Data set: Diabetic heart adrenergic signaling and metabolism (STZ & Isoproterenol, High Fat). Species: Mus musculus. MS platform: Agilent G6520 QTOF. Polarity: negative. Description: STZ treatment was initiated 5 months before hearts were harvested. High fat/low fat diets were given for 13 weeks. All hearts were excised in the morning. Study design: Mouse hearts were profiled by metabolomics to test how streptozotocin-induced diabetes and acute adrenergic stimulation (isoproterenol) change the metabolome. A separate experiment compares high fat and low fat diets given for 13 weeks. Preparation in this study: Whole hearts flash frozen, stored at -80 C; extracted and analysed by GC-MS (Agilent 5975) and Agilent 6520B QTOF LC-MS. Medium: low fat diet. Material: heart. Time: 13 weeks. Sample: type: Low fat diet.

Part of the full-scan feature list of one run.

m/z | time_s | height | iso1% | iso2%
619.314 | 1598 | 8.1e2 | - | -
637.331 | 1598 | 8.0e2 | - | -
565.298 | 1598 | 7.4e2 | - | -
673.332 | 1599 | 1.1e3 | - | -
701.344 | 1599 | 1.0e3 | - | -
513.270 | 1599 | 8.3e2 | - | -
875.393 | 1599 | 7.4e2 | - | -
194.897 | 1600 | 2.4e3 | - | -
699.351 | 1600 | 1.7e3 | - | -
607.353 | 1600 | 1.5e3 | - | -
416.250 | 1600 | 1.5e3 | - | -
515.263 | 1600 | 9.0e2 | - | -
390.232 | 1601 | 1.1e3 | - | -
675.334 | 1601 | 8.2e2 | - | -
505.244 | 1601 | 8.1e2 | - | -
757.372 | 1601 | 8.0e2 | - | -
644.321 | 1601 | 7.8e2 | - | -
655.320 | 1601 | 7.8e2 | - | -
448.248 | 1601 | 7.7e2 | - | -
461.257 | 1602 | 2.0e3 | - | -
503.255 | 1602 | 1.3e3 | - | -
294.873 | 1602 | 1.0e3 | - | -
488.262 | 1602 | 1.0e3 | - | -
729.338 | 1602 | 9.8e2 | - | -
811.381 | 1602 | 9.3e2 | - | -
209.921 | 1602 | 8.4e2 | - | -
712.335 | 1602 | 7.6e2 | - | -
275.091 | 1603 | 9.5e2 | - | -
791.356 | 1603 | 8.5e2 | - | -
673.338 | 1604 | 1.8e3 | - | -
847.389 | 1604 | 8.1e2 | 50 | 83
433.274 | 1605 | 3.6e3 | - | -
210.918 | 1605 | 3.0e3 | - | -
489.260 | 1605 | 1.6e3 | - | -
447.254 | 1605 | 1.6e3 | - | -
309.085 | 1605 | 1.4e3 | - | -
459.284 | 1605 | 1.1e3 | - | -
242.162 | 1605 | 1.1e3 | - | -
475.274 | 1605 | 1.1e3 | - | -
435.259 | 1605 | 1.0e3 | - | -
445.265 | 1605 | 9.7e2 | - | -
444.218 | 1605 | 8.6e2 | - | -
146.018 | 1605 | 8.3e2 | - | -
635.326 | 1606 | 1.1e3 | - | -
727.336 | 1606 | 8.0e2 | - | -
671.308 | 1606 | 7.7e2 | - | -
487.261 | 1607 | 2.4e3 | - | -
449.268 | 1607 | 1.5e3 | - | -
735.338 | 1607 | 8.5e2 | - | -
515.256 | 1607 | 8.0e2 | - | -
311.891 | 1607 | 7.8e2 | - | -
157.112 | 1609 | 2.6e3 | - | -
407.260 | 1609 | 2.2e3 | - | -
581.341 | 1609 | 1.3e3 | - | -
174.047 | 1609 | 1.1e3 | - | -
274.864 | 1609 | 9.9e2 | - | -
434.273 | 1610 | 1.3e3 | - | -
260.904 | 1610 | 1.1e3 | - | -
230.971 | 1610 | 9.0e2 | - | -
563.093 | 1611 | 1.6e3 | - | -
681.186 | 1611 | 1.3e3 | - | -
402.992 | 1611 | 1.1e3 | - | -
509.109 | 1611 | 9.1e2 | - | -
679.188 | 1612 | 2.2e3 | - | -
393.011 | 1612 | 1.2e3 | 39 | -
335.885 | 1612 | 1.1e3 | - | -
428.988 | 1612 | 1.0e3 | - | -
565.090 | 1612 | 9.6e2 | - | -
383.048 | 1612 | 8.3e2 | - | -
233.031 | 1612 | 7.6e2 | - | -
446.996 | 1613 | 9.8e2 | - | -
678.193 | 1613 | 7.5e2 | - | -
473.258 | 1614 | 1.0e3 | - | -
364.870 | 1615 | 1.1e3 | - | -
416.245 | 1615 | 1.0e3 | 42 | -
110.993 | 1615 | 8.3e2 | - | -
959.948 | 1615 | 7.4e2 | - | -
171.127 | 1616 | 2.3e3 | - | -
565.267 | 1616 | 7.5e2 | - | -
290.890 | 1616 | 7.5e2 | - | -
998.452 | 1617 | 1.4e3 | - | -
280.967 | 1617 | 1.4e3 | - | -
591.305 | 1617 | 1.2e3 | - | -
399.032 | 1618 | 2.7e3 | 33 | 43
394.957 | 1618 | 7.7e2 | - | -
330.961 | 1619 | 1.6e3 | - | -
444.951 | 1621 | 1.4e3 | - | -
380.957 | 1622 | 3.2e3 | - | -
998.666 | 1622 | 1.4e3 | - | -
617.310 | 1622 | 7.9e2 | - | -
637.309 | 1623 | 1.6e3 | - | -
1123.755 | 1623 | 1.5e3 | - | -
494.945 | 1623 | 1.5e3 | - | -
327.213 | 1624 | 1.3e3 | - | -
247.028 | 1624 | 8.3e2 | - | -
995.973 | 1624 | 8.1e2 | - | -
1123.381 | 1625 | 2.4e3 | - | -
1123.501 | 1625 | 1.9e3 | - | -
983.976 | 1625 | 1.8e3 | - | -
199.158 | 1625 | 1.5e3 | - | -
